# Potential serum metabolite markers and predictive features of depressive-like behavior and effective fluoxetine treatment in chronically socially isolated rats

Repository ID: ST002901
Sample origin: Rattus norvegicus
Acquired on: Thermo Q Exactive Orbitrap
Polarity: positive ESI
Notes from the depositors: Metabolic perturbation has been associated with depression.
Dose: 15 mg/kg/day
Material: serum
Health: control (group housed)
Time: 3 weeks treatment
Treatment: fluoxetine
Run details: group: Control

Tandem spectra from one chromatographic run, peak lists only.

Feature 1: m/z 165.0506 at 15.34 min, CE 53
strong (>30%): 91.9505 101.0255 119.0194 120.9653 124.0414 137.0300 142.0356

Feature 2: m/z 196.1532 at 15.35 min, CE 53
strong (>30%): 72.9374 90.0949
medium (5-30%): 60.0572 72.0712 90.9481 113.9640 131.9746 137.1042 149.1319 196.1541

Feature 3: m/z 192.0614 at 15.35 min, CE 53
strong (>30%): 86.9930 100.0247 105.0037 128.0196
medium (5-30%): 68.9825 82.0142 118.0352 123.0141 146.0303 151.0360

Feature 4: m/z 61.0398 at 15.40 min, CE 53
strong (>30%): 61.0401
weak (<5%): 57.4246 57.9472

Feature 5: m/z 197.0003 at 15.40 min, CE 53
strong (>30%): 61.3492 62.5796 70.9583 72.9375 98.6746 99.7071 104.0527 170.3547
medium (5-30%): 80.8007

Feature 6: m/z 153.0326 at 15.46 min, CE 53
strong (>30%): 53.6498 62.8588 99.0119 104.4876 107.6194 112.0511 127.2924 128.5358

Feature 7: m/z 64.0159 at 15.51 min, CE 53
strong (>30%): 60.0491 64.0185

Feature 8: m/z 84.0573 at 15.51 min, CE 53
strong (>30%): 56.0500
medium (5-30%): 53.9026

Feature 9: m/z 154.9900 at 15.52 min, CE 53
strong (>30%): 51.0059 73.9468 138.1456

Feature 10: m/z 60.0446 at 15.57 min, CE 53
strong (>30%): 60.0561
medium (5-30%): 60.0448 60.0812

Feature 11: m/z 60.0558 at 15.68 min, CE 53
strong (>30%): 60.0561
medium (5-30%): 60.0449 60.0812

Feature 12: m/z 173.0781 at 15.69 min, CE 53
strong (>30%): 86.0968
medium (5-30%): 66.9182 67.9767 132.1026 173.0792

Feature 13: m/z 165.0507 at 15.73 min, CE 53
strong (>30%): 61.9930 62.9702 101.0257 119.0195 123.0847 125.0166 128.0630

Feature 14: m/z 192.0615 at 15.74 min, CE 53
strong (>30%): 86.9930 100.0247 105.0037 118.0350 128.0196 146.0304
medium (5-30%): 68.9824 82.0140 123.0140 151.0358

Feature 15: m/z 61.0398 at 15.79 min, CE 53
strong (>30%): 61.0401
weak (<5%): 61.0845

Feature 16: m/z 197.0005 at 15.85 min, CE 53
strong (>30%): 55.4548 55.7940 56.0193 56.8982 72.9375 119.1843 130.5055 132.4702

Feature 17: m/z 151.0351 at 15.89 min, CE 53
strong (>30%): 56.7781 61.8876 79.9131 85.2216

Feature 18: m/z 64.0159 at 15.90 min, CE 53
strong (>30%): 59.2873 60.2404

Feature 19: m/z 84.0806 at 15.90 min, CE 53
strong (>30%): 56.0502 84.0810

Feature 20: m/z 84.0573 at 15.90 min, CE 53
strong (>30%): 56.0499
medium (5-30%): 57.0706 74.0967

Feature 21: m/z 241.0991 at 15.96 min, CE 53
strong (>30%): 127.0128 128.0160 241.0996
medium (5-30%): 116.0576 136.0323 166.0321 182.0632

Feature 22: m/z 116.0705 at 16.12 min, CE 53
strong (>30%): 70.0655
medium (5-30%): 116.0712
weak (<5%): 71.0131 88.0396

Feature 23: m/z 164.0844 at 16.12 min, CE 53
strong (>30%): 60.0571 88.0649 89.0683 99.0526 100.0559 117.0761 117.0828 118.0796
medium (5-30%): 88.0602 88.0711

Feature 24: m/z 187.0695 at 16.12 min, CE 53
strong (>30%): 91.9520 166.9021 170.8807 171.9749 187.0714

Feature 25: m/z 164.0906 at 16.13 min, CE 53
strong (>30%): 60.0570 88.0602 88.0649 89.0681 100.0559 117.0761 117.0828 118.0795
medium (5-30%): 88.0711 99.0525

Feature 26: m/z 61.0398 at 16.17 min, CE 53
strong (>30%): 61.0401
weak (<5%): 61.0846

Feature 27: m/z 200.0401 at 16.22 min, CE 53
strong (>30%): 60.2007 69.2695 140.3716 200.0419
medium (5-30%): 50.4034 51.9472 53.8684

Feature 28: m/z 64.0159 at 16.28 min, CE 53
strong (>30%): 64.0186

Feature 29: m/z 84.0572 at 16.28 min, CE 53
strong (>30%): 56.0500
medium (5-30%): 73.9249

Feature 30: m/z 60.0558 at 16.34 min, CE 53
strong (>30%): 60.0561
medium (5-30%): 60.0448 60.0812

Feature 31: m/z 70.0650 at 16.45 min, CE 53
strong (>30%): 70.0655
weak (<5%): 68.0499

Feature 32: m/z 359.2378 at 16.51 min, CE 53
strong (>30%): 70.0653 75.0758 103.1102 158.9520 203.0939

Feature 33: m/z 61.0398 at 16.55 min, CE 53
strong (>30%): 61.0401
weak (<5%): 57.3712 58.0192

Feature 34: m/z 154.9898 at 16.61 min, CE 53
strong (>30%): 55.9909 71.0962 72.9375 120.8532

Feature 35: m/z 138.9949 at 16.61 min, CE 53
strong (>30%): 51.1933 51.4534 58.3604 58.9784 78.3867 80.5586 92.1104 98.3968 99.1241

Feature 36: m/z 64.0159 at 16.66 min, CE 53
strong (>30%): 59.9270 64.0187

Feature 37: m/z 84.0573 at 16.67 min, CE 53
strong (>30%): 56.0500
medium (5-30%): 82.0079

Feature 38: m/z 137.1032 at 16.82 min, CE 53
strong (>30%): 90.0949
medium (5-30%): 60.0571 137.1037

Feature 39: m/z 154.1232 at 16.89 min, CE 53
strong (>30%): 89.0916 90.0949
medium (5-30%): 59.0537 60.0571 71.0678 72.0714 89.0977 136.1008 137.1037
weak (<5%): 57.9243

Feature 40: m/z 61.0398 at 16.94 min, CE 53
strong (>30%): 61.0401
weak (<5%): 51.9126 56.4741 57.0456

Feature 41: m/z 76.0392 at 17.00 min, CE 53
strong (>30%): 58.0656
medium (5-30%): 63.7466

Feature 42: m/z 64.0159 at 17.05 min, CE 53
strong (>30%): 57.4988 64.0188

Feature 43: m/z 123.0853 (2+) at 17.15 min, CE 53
strong (>30%): 123.0859
medium (5-30%): 80.0497 95.0686 96.0749
weak (<5%): 67.0514 68.0577 69.0640 78.0341 95.0609 96.0448

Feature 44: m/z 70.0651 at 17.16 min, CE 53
strong (>30%): 70.0655
weak (<5%): 68.0499

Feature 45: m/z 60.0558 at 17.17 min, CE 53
strong (>30%): 60.0561
medium (5-30%): 60.0449 60.0813

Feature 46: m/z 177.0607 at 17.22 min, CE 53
strong (>30%): 85.9770 120.0889 120.1087 162.8815 177.0623

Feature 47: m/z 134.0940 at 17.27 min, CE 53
strong (>30%): 70.0655 71.0688
medium (5-30%): 117.0744
weak (<5%): 116.0905

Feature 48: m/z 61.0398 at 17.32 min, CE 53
strong (>30%): 61.0401
weak (<5%): 52.9605 53.1149 53.3298 54.6260

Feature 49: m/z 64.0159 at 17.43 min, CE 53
strong (>30%): 51.8427 60.8642 64.0187

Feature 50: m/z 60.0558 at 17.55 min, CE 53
strong (>30%): 60.0561
medium (5-30%): 60.0449 60.0812

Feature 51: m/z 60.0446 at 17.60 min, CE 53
strong (>30%): 60.0561
medium (5-30%): 60.0449 60.0812

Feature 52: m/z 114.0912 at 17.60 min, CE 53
strong (>30%): 68.0499 114.0917

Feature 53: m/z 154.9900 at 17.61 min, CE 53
strong (>30%): 72.9374 90.0949 91.9506 114.0660

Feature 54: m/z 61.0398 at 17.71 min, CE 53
strong (>30%): 61.0401
weak (<5%): 56.9911

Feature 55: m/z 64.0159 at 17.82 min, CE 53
strong (>30%): 50.2582 59.9019 64.0188

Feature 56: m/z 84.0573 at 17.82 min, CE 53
strong (>30%): 56.0500
medium (5-30%): 56.5128 63.8428

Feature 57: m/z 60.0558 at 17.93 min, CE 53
strong (>30%): 60.0561
medium (5-30%): 60.0449 60.0812

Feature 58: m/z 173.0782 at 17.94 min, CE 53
strong (>30%): 68.8805 76.0658 83.0375 86.0966 116.9651 148.9778 155.8015 173.0792
medium (5-30%): 88.8683

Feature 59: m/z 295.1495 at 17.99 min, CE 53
strong (>30%): 70.0655
medium (5-30%): 55.0547 116.0701 140.8205 295.1497

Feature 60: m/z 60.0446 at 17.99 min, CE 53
strong (>30%): 60.0561
medium (5-30%): 60.0449 60.0813

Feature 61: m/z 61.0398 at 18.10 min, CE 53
strong (>30%): 61.0401
weak (<5%): 55.8764

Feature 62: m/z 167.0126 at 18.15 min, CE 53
strong (>30%): 57.1497 61.3164 71.5848 84.9492 84.9602 94.1437 126.0194

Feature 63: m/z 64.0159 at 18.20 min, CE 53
strong (>30%): 61.5444

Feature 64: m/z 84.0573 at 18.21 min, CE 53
strong (>30%): 56.0500
medium (5-30%): 55.0546

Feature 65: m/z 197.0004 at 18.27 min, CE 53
strong (>30%): 51.6437 57.2799 67.2715 70.9581 72.9374 85.3344 90.9482 105.1810 125.4891

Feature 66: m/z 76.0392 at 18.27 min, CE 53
strong (>30%): 58.0656
medium (5-30%): 50.6379 50.7035 58.9519 59.5747

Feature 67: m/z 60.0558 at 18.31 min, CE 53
strong (>30%): 60.0561
medium (5-30%): 60.0449 60.0812

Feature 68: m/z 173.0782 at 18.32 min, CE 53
strong (>30%): 53.9184 64.9306 86.0968 91.9510 173.0794

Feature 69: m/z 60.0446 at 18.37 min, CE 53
strong (>30%): 60.0561
medium (5-30%): 60.0449 60.0813

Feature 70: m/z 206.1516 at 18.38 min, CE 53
strong (>30%): 58.0656 60.0813 70.0655 84.0811 119.0191
medium (5-30%): 76.9009 142.0353

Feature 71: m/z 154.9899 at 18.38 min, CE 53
strong (>30%): 53.4098 83.8052 103.4248 111.0913 136.9193

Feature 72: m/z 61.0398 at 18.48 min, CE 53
strong (>30%): 61.0401
weak (<5%): 50.5527 57.6752

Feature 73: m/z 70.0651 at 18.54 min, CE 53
strong (>30%): 70.0655
weak (<5%): 69.8982

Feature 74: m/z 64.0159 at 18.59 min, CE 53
strong (>30%): 62.7762

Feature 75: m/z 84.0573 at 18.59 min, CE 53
strong (>30%): 56.0501
medium (5-30%): 51.0073

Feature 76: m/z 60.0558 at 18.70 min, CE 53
strong (>30%): 60.0561
medium (5-30%): 60.0449 60.0812

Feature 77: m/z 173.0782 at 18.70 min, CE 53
strong (>30%): 86.0969 173.0785
medium (5-30%): 54.0812 110.8736

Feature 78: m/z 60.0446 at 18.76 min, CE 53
strong (>30%): 60.0561
medium (5-30%): 60.0449 60.0813

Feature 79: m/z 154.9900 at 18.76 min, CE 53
strong (>30%): 52.2225 76.2877 80.0754 85.8452 90.9015 95.1361 113.5150 125.9184

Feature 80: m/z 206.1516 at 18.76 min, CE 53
strong (>30%): 56.0189 58.0656 70.0657 91.9490 92.9535 119.0195 123.0244 149.9698 206.1526

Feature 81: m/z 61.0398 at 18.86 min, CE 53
strong (>30%): 61.0401
weak (<5%): 61.0846

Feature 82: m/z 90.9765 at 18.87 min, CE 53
strong (>30%): 54.6594 62.5223 62.7800 63.4052 66.6167 66.6660 73.0842 77.1663 79.8961 85.6748

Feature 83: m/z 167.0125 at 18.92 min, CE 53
strong (>30%): 70.8247 84.9598 102.4534 106.0276 126.0188 145.4758

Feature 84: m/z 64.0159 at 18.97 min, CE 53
strong (>30%): 54.1625 55.8559 55.8587 64.0188

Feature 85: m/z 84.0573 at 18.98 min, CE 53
strong (>30%): 56.0500
medium (5-30%): 53.9334 55.0547

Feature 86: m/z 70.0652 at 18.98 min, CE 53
strong (>30%): 70.0654

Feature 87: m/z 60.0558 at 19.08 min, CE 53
strong (>30%): 60.0561 60.0812
medium (5-30%): 60.0449

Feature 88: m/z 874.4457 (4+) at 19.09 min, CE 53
strong (>30%): 1093.2228 1093.5582 1093.8890 1094.2321
medium (5-30%): 865.6964 940.3319 983.5042 1482.1226 2261.4917 2538.4187

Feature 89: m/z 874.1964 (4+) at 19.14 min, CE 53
strong (>30%): 1093.2294 1093.5626 1093.8912 1094.2405 1094.5483
medium (5-30%): 522.8843 709.3604 909.4854 1119.5605 1663.3368

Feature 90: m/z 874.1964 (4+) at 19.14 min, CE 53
strong (>30%): 1093.5657 1093.8889 1094.2262
medium (5-30%): 340.7197 780.3006 1094.5806 3097.1360

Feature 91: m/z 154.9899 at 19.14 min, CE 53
strong (>30%): 72.9372 111.0923 114.0920

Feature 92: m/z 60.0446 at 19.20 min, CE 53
strong (>30%): 60.0561 60.0813
medium (5-30%): 60.0449

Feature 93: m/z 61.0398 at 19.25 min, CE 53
strong (>30%): 61.0401
weak (<5%): 51.0905 55.9836

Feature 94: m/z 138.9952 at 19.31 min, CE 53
strong (>30%): 52.0059 53.0736 53.4341 60.2424 66.6958 74.0875 76.3179 77.2393 85.6110 92.2025

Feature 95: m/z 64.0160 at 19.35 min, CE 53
strong (>30%): 58.7775 64.0188

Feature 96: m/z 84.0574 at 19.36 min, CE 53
strong (>30%): 56.0500
medium (5-30%): 53.0028

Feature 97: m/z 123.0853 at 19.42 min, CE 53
strong (>30%): 80.0497 96.0447 97.0478
medium (5-30%): 68.0579 74.0950

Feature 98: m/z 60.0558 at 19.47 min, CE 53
strong (>30%): 60.0561
medium (5-30%): 60.0449 60.0813

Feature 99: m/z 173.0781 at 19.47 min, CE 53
strong (>30%): 54.0120 64.0065 86.0967 124.0453 173.0787

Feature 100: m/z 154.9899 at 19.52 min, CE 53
strong (>30%): 53.1992 59.6087 61.0491 71.6765 72.9372 102.3310 114.0913
